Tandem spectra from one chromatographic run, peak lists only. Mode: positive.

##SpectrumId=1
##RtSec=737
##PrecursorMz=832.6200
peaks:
m/z:133.083, i:557
m/z:281.042, i:281
m/z:281.054, i:165
m/z:355.070, i:999
m/z:356.067, i:195
m/z:430.092, i:168
m/z:431.084, i:187
m/z:672.677, i:165
m/z:815.610, i:411
m/z:832.612, i:570

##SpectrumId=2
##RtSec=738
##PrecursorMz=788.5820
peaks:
m/z:125.072, i:235
m/z:177.117, i:316
m/z:265.163, i:310
m/z:284.178, i:219
m/z:309.188, i:342
m/z:314.326, i:326
m/z:748.132, i:262
m/z:771.498, i:246
m/z:771.588, i:999
m/z:772.594, i:348

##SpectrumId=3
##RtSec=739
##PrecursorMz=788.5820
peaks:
m/z:133.087, i:714
m/z:219.125, i:248
m/z:313.313, i:488
m/z:353.247, i:458
m/z:357.339, i:271
m/z:357.353, i:301
m/z:665.540, i:248
m/z:727.586, i:421
m/z:771.590, i:999
m/z:772.602, i:376

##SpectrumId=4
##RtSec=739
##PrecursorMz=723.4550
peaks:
m/z:131.077, i:11
m/z:194.115, i:11
m/z:207.121, i:11
m/z:235.134, i:19
m/z:293.279, i:13
m/z:547.741, i:14
m/z:565.398, i:13
m/z:655.842, i:12
m/z:694.473, i:20
m/z:723.463, i:999

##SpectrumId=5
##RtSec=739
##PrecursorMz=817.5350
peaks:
m/z:133.090, i:40
m/z:343.264, i:40
m/z:355.037, i:52
m/z:530.802, i:35
m/z:606.291, i:41
m/z:611.947, i:80
m/z:700.633, i:36
m/z:759.540, i:49
m/z:788.887, i:67
m/z:817.532, i:999

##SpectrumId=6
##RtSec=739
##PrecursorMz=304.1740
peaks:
m/z:105.063, i:580
m/z:116.051, i:451
m/z:149.133, i:371
m/z:149.140, i:338
m/z:152.996, i:371
m/z:246.137, i:451
m/z:248.109, i:322
m/z:263.130, i:967
m/z:275.171, i:999
m/z:289.195, i:403

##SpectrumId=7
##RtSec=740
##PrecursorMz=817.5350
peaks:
m/z:193.133, i:24
m/z:419.971, i:19
m/z:425.853, i:21
m/z:434.814, i:19
m/z:447.286, i:22
m/z:658.475, i:27
m/z:679.294, i:26
m/z:747.798, i:40
m/z:749.530, i:58
m/z:817.534, i:999

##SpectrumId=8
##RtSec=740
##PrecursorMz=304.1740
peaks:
m/z:107.086, i:342
m/z:149.130, i:420
m/z:183.116, i:315
m/z:189.011, i:329
m/z:240.147, i:329
m/z:248.146, i:999
m/z:259.250, i:420
m/z:266.191, i:434
m/z:268.221, i:486
m/z:291.107, i:342

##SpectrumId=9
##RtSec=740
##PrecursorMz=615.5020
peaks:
m/z:89.066, i:646
m/z:160.141, i:529
m/z:235.174, i:744
m/z:278.188, i:999
m/z:279.196, i:666
m/z:305.149, i:568
m/z:561.107, i:490
m/z:581.372, i:451
m/z:587.058, i:588
m/z:603.634, i:549

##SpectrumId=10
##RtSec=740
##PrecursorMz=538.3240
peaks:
m/z:117.097, i:640
m/z:195.096, i:384
m/z:245.113, i:500
m/z:279.233, i:563
m/z:287.176, i:999
m/z:327.150, i:781
m/z:466.313, i:333
m/z:479.283, i:487
m/z:484.975, i:576
m/z:512.531, i:333

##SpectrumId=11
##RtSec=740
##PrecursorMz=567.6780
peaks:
m/z:73.066, i:514
m/z:83.092, i:587
m/z:89.059, i:617
m/z:133.088, i:631
m/z:277.181, i:881
m/z:338.821, i:485
m/z:339.331, i:749
m/z:527.422, i:485
m/z:550.187, i:675
m/z:567.670, i:999

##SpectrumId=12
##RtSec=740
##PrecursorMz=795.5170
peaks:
m/z:99.083, i:16
m/z:112.112, i:15
m/z:159.135, i:17
m/z:173.116, i:17
m/z:601.565, i:20
m/z:619.465, i:20
m/z:708.466, i:20
m/z:733.975, i:20
m/z:778.439, i:26
m/z:795.523, i:999

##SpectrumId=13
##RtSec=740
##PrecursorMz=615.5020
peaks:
m/z:86.109, i:377
m/z:275.189, i:377
m/z:278.192, i:406
m/z:371.229, i:768
m/z:414.117, i:377
m/z:482.183, i:420
m/z:551.246, i:579
m/z:560.288, i:463
m/z:574.298, i:999
m/z:597.909, i:348

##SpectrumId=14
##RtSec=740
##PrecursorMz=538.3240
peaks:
m/z:162.942, i:177
m/z:259.172, i:196
m/z:265.080, i:196
m/z:299.918, i:224
m/z:414.794, i:233
m/z:415.102, i:196
m/z:432.313, i:233
m/z:439.809, i:177
m/z:497.468, i:999
m/z:521.442, i:196

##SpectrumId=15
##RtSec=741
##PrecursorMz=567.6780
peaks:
m/z:89.070, i:192
m/z:133.085, i:192
m/z:177.112, i:111
m/z:277.187, i:462
m/z:286.068, i:125
m/z:304.202, i:155
m/z:327.156, i:145
m/z:440.751, i:128
m/z:533.012, i:283
m/z:567.686, i:999

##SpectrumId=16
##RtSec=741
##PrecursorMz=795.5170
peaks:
m/z:232.901, i:16
m/z:313.787, i:14
m/z:317.162, i:22
m/z:559.324, i:33
m/z:652.060, i:34
m/z:657.432, i:19
m/z:659.479, i:18
m/z:688.854, i:20
m/z:767.456, i:16
m/z:795.519, i:999

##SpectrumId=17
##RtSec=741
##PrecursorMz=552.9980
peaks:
m/z:133.097, i:789
m/z:208.918, i:387
m/z:295.181, i:999
m/z:327.126, i:387
m/z:368.189, i:403
m/z:371.108, i:387
m/z:412.416, i:355
m/z:435.892, i:403
m/z:452.082, i:612
m/z:510.387, i:403

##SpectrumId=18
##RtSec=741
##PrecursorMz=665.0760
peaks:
m/z:189.167, i:832
m/z:192.987, i:958
m/z:283.238, i:832
m/z:301.198, i:916
m/z:311.306, i:999
m/z:355.218, i:832
m/z:385.467, i:832
m/z:419.236, i:916
m/z:637.375, i:916
m/z:648.420, i:999

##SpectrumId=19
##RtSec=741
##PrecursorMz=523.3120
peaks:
m/z:71.090, i:453
m/z:81.074, i:413
m/z:133.093, i:453
m/z:137.136, i:400
m/z:177.108, i:599
m/z:189.020, i:999
m/z:228.142, i:413
m/z:347.091, i:932
m/z:369.164, i:679
m/z:477.323, i:772

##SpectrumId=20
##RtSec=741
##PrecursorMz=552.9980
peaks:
m/z:133.092, i:850
m/z:175.103, i:999
m/z:201.093, i:765
m/z:250.889, i:446
m/z:270.161, i:553
m/z:317.113, i:468
m/z:341.332, i:510
m/z:477.465, i:489
m/z:510.573, i:723
m/z:513.362, i:702

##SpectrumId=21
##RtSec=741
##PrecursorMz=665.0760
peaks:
m/z:217.039, i:444
m/z:217.185, i:460
m/z:243.212, i:698
m/z:307.860, i:492
m/z:387.256, i:444
m/z:424.212, i:999
m/z:431.083, i:476
m/z:437.116, i:492
m/z:523.541, i:824
m/z:552.370, i:967

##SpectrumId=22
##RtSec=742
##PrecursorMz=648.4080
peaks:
m/z:162.917, i:194
m/z:172.103, i:211
m/z:263.257, i:170
m/z:274.182, i:235
m/z:311.296, i:153
m/z:395.904, i:411
m/z:583.080, i:229
m/z:601.712, i:158
m/z:612.412, i:167
m/z:648.405, i:999

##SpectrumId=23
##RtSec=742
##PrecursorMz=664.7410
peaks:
m/z:311.294, i:62
m/z:334.829, i:60
m/z:420.003, i:64
m/z:428.125, i:64
m/z:454.253, i:147
m/z:463.196, i:107
m/z:546.478, i:66
m/z:606.897, i:68
m/z:622.590, i:162
m/z:664.750, i:999

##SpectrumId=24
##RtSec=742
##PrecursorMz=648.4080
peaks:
m/z:84.045, i:66
m/z:236.999, i:75
m/z:266.182, i:88
m/z:302.074, i:66
m/z:462.284, i:99
m/z:466.866, i:57
m/z:549.484, i:70
m/z:595.376, i:70
m/z:630.466, i:59
m/z:648.413, i:999

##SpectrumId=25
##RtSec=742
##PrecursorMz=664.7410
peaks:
m/z:213.135, i:666
m/z:254.142, i:514
m/z:311.318, i:439
m/z:357.145, i:363
m/z:580.426, i:500
m/z:582.963, i:378
m/z:602.041, i:378
m/z:625.051, i:817
m/z:628.555, i:757
m/z:635.876, i:999

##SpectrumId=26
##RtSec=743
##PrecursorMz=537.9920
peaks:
m/z:205.086, i:438
m/z:237.065, i:999
m/z:312.258, i:438
m/z:347.793, i:526
m/z:385.193, i:438
m/z:471.221, i:421
m/z:496.285, i:543
m/z:496.342, i:543
m/z:498.281, i:438
m/z:533.290, i:508

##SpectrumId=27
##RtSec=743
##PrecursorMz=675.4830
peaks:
m/z:89.063, i:469
m/z:140.073, i:321
m/z:164.116, i:530
m/z:260.212, i:358
m/z:325.205, i:321
m/z:397.322, i:407
m/z:405.196, i:420
m/z:461.323, i:999
m/z:504.412, i:370
m/z:598.879, i:642

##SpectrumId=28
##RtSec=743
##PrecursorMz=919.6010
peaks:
m/z:600.723, i:658
m/z:605.255, i:707
m/z:635.432, i:512
m/z:649.151, i:804
m/z:668.661, i:487
m/z:820.245, i:999
m/z:833.389, i:828
m/z:835.255, i:828
m/z:882.096, i:658
m/z:892.565, i:585

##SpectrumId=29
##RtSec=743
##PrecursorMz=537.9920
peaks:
m/z:210.996, i:510
m/z:216.922, i:612
m/z:299.892, i:550
m/z:306.138, i:550
m/z:384.198, i:836
m/z:480.376, i:714
m/z:503.324, i:530
m/z:507.334, i:999
m/z:517.272, i:510
m/z:521.320, i:755

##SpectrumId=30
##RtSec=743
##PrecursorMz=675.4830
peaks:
m/z:178.915, i:606
m/z:187.116, i:636
m/z:206.097, i:727
m/z:314.179, i:727
m/z:331.029, i:636
m/z:389.022, i:636
m/z:396.069, i:727
m/z:513.092, i:727
m/z:592.398, i:999
m/z:661.614, i:909

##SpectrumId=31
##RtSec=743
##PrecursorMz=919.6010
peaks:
m/z:385.074, i:22
m/z:480.376, i:21
m/z:493.260, i:30
m/z:720.988, i:25
m/z:756.549, i:27
m/z:785.345, i:36
m/z:874.436, i:27
m/z:877.440, i:39
m/z:908.272, i:34
m/z:919.605, i:999

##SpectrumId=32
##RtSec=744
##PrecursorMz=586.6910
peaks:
m/z:249.074, i:268
m/z:258.199, i:610
m/z:273.119, i:212
m/z:345.012, i:259
m/z:399.040, i:305
m/z:407.202, i:231
m/z:462.277, i:425
m/z:472.231, i:231
m/z:504.967, i:222
m/z:586.693, i:999

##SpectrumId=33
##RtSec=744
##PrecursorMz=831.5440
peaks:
m/z:281.052, i:134
m/z:355.068, i:188
m/z:415.034, i:34
m/z:429.077, i:42
m/z:503.107, i:35
m/z:527.342, i:28
m/z:573.504, i:34
m/z:614.329, i:28
m/z:725.512, i:48
m/z:831.554, i:999

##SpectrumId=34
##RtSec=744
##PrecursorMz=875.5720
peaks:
m/z:275.097, i:41
m/z:578.883, i:27
m/z:587.047, i:33
m/z:640.096, i:36
m/z:650.402, i:29
m/z:684.427, i:47
m/z:721.218, i:28
m/z:723.457, i:31
m/z:792.416, i:26
m/z:875.574, i:999

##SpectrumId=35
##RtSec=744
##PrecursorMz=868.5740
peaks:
m/z:284.867, i:408
m/z:483.307, i:324
m/z:558.359, i:324
m/z:563.156, i:366
m/z:671.428, i:324
m/z:674.429, i:380
m/z:736.595, i:999
m/z:828.424, i:492
m/z:853.601, i:324
m/z:859.259, i:844

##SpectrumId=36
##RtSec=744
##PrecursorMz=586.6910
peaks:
m/z:119.088, i:626
m/z:159.050, i:360
m/z:229.163, i:333
m/z:267.083, i:346
m/z:279.193, i:346
m/z:343.165, i:360
m/z:414.327, i:333
m/z:494.866, i:346
m/z:495.085, i:999
m/z:510.332, i:440

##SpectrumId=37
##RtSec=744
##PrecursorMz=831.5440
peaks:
m/z:281.051, i:52
m/z:297.096, i:27
m/z:355.069, i:112
m/z:355.086, i:38
m/z:356.065, i:47
m/z:356.085, i:27
m/z:503.108, i:43
m/z:718.417, i:35
m/z:786.512, i:34
m/z:831.546, i:999

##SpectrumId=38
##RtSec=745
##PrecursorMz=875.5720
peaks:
m/z:325.170, i:191
m/z:356.076, i:89
m/z:472.243, i:71
m/z:717.456, i:155
m/z:743.980, i:61
m/z:745.342, i:61
m/z:784.841, i:61
m/z:792.445, i:76
m/z:835.124, i:102
m/z:875.565, i:999

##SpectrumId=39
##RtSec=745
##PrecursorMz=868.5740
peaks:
m/z:252.192, i:64
m/z:543.928, i:56
m/z:579.380, i:144
m/z:625.384, i:67
m/z:647.735, i:59
m/z:667.369, i:72
m/z:688.123, i:61
m/z:776.536, i:59
m/z:801.438, i:61
m/z:868.576, i:999

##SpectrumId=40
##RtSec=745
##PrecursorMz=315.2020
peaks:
m/z:156.976, i:216
m/z:172.125, i:224
m/z:174.079, i:199
m/z:187.077, i:191
m/z:193.123, i:191
m/z:233.154, i:199
m/z:259.165, i:668
m/z:259.177, i:388
m/z:280.202, i:999
m/z:287.166, i:266

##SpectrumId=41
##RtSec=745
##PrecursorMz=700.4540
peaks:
m/z:159.140, i:571
m/z:222.081, i:530
m/z:398.749, i:530
m/z:436.873, i:673
m/z:466.247, i:550
m/z:579.352, i:632
m/z:594.233, i:550
m/z:600.041, i:795
m/z:602.509, i:999
m/z:640.947, i:632

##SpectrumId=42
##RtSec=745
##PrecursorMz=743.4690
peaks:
m/z:224.108, i:564
m/z:441.323, i:419
m/z:467.258, i:403
m/z:501.331, i:419
m/z:530.235, i:661
m/z:588.285, i:403
m/z:607.294, i:548
m/z:635.417, i:532
m/z:643.695, i:516
m/z:645.470, i:999

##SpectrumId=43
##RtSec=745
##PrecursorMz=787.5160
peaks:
m/z:59.047, i:37
m/z:284.236, i:42
m/z:379.154, i:44
m/z:421.194, i:49
m/z:428.763, i:39
m/z:706.962, i:100
m/z:722.986, i:49
m/z:753.806, i:39
m/z:779.544, i:64
m/z:787.515, i:999

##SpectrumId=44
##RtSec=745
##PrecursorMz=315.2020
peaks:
m/z:104.995, i:137
m/z:105.042, i:198
m/z:107.049, i:132
m/z:259.167, i:999
m/z:273.143, i:154
m/z:275.207, i:137
m/z:280.210, i:368
m/z:286.189, i:143
m/z:300.219, i:198
m/z:301.191, i:198

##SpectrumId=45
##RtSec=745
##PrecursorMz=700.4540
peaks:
m/z:71.084, i:53
m/z:112.080, i:132
m/z:132.071, i:56
m/z:236.208, i:71
m/z:343.993, i:77
m/z:553.315, i:87
m/z:584.885, i:87
m/z:627.546, i:79
m/z:668.420, i:66
m/z:700.464, i:999

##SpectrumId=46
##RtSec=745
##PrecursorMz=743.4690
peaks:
m/z:335.133, i:609
m/z:399.832, i:560
m/z:401.196, i:585
m/z:455.184, i:999
m/z:571.292, i:951
m/z:612.670, i:731
m/z:644.480, i:585
m/z:715.445, i:536
m/z:716.449, i:707
m/z:727.986, i:755

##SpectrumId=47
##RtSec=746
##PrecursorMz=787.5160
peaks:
m/z:362.229, i:57
m/z:470.008, i:49
m/z:587.257, i:61
m/z:620.112, i:45
m/z:700.752, i:45
m/z:721.448, i:42
m/z:735.800, i:195
m/z:745.157, i:66
m/z:751.493, i:47
m/z:787.509, i:999

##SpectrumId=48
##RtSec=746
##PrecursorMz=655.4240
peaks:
m/z:284.269, i:75
m/z:285.131, i:72
m/z:354.280, i:168
m/z:530.354, i:75
m/z:544.049, i:72
m/z:593.348, i:142
m/z:595.402, i:142
m/z:596.845, i:209
m/z:609.358, i:87
m/z:655.430, i:999

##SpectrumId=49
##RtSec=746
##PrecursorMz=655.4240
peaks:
m/z:237.138, i:422
m/z:268.774, i:422
m/z:308.870, i:461
m/z:323.924, i:442
m/z:546.437, i:711
m/z:608.762, i:480
m/z:609.522, i:826
m/z:611.920, i:480
m/z:614.977, i:461
m/z:638.409, i:999

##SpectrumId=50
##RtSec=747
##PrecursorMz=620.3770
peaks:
m/z:209.051, i:360
m/z:225.881, i:426
m/z:227.260, i:557
m/z:271.200, i:393
m/z:273.149, i:491
m/z:313.194, i:999
m/z:346.145, i:655
m/z:351.793, i:475
m/z:388.852, i:459
m/z:552.320, i:409

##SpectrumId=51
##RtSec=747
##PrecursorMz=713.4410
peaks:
m/z:107.975, i:105
m/z:117.093, i:235
m/z:195.114, i:75
m/z:239.154, i:97
m/z:467.293, i:81
m/z:536.210, i:86
m/z:547.159, i:132
m/z:685.482, i:156
m/z:696.496, i:94
m/z:713.446, i:999

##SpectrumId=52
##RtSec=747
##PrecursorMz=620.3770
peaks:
m/z:199.096, i:301
m/z:277.011, i:315
m/z:325.175, i:575
m/z:333.206, i:287
m/z:351.861, i:356
m/z:389.243, i:328
m/z:393.180, i:301
m/z:489.420, i:999
m/z:521.517, i:452
m/z:562.213, i:328

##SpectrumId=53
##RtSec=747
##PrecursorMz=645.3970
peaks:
m/z:89.062, i:77
m/z:103.044, i:69
m/z:209.158, i:77
m/z:228.199, i:69
m/z:327.033, i:80
m/z:415.226, i:125
m/z:564.984, i:125
m/z:612.910, i:96
m/z:625.747, i:88
m/z:645.403, i:999

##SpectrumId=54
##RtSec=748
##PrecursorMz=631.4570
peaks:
m/z:233.186, i:999
m/z:397.081, i:788
m/z:439.355, i:423
m/z:487.272, i:596
m/z:499.154, i:403
m/z:573.378, i:807
m/z:597.415, i:653
m/z:598.404, i:442
m/z:615.043, i:711
m/z:616.048, i:500

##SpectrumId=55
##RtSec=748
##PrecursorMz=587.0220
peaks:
m/z:101.070, i:101
m/z:143.116, i:169
m/z:176.153, i:279
m/z:266.174, i:252
m/z:275.834, i:110
m/z:277.150, i:256
m/z:421.025, i:110
m/z:480.911, i:179
m/z:548.666, i:114
m/z:587.029, i:999

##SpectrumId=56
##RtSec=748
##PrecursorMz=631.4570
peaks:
m/z:115.077, i:62
m/z:133.085, i:73
m/z:187.115, i:90
m/z:247.067, i:68
m/z:275.207, i:71
m/z:289.216, i:68
m/z:329.201, i:99
m/z:353.302, i:59
m/z:523.392, i:65
m/z:631.457, i:999

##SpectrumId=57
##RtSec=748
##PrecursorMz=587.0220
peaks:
m/z:218.187, i:589
m/z:235.197, i:564
m/z:238.182, i:538
m/z:393.850, i:666
m/z:420.808, i:589
m/z:475.329, i:871
m/z:497.961, i:640
m/z:527.094, i:615
m/z:569.395, i:999
m/z:577.330, i:589

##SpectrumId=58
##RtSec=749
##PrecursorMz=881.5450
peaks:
m/z:267.167, i:710
m/z:435.172, i:631
m/z:607.218, i:762
m/z:623.270, i:999
m/z:651.428, i:631
m/z:675.798, i:631
m/z:700.195, i:736
m/z:717.817, i:578
m/z:720.334, i:631
m/z:874.096, i:894

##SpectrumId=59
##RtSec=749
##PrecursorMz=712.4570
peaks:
m/z:150.107, i:480
m/z:172.083, i:480
m/z:237.108, i:719
m/z:263.829, i:500
m/z:305.150, i:779
m/z:582.340, i:579
m/z:597.396, i:539
m/z:645.384, i:999
m/z:652.477, i:500
m/z:678.474, i:500

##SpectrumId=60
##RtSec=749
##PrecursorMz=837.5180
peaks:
m/z:356.066, i:68
m/z:357.228, i:64
m/z:384.799, i:96
m/z:605.602, i:78
m/z:695.940, i:132
m/z:750.435, i:87
m/z:752.191, i:108
m/z:762.250, i:61
m/z:762.635, i:146
m/z:837.512, i:999

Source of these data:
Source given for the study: cover crops
Preparation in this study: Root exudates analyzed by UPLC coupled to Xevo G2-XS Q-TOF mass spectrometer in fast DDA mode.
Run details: material: root exudate
Study: CoverCrop RootExudates LCMS/MS DDA
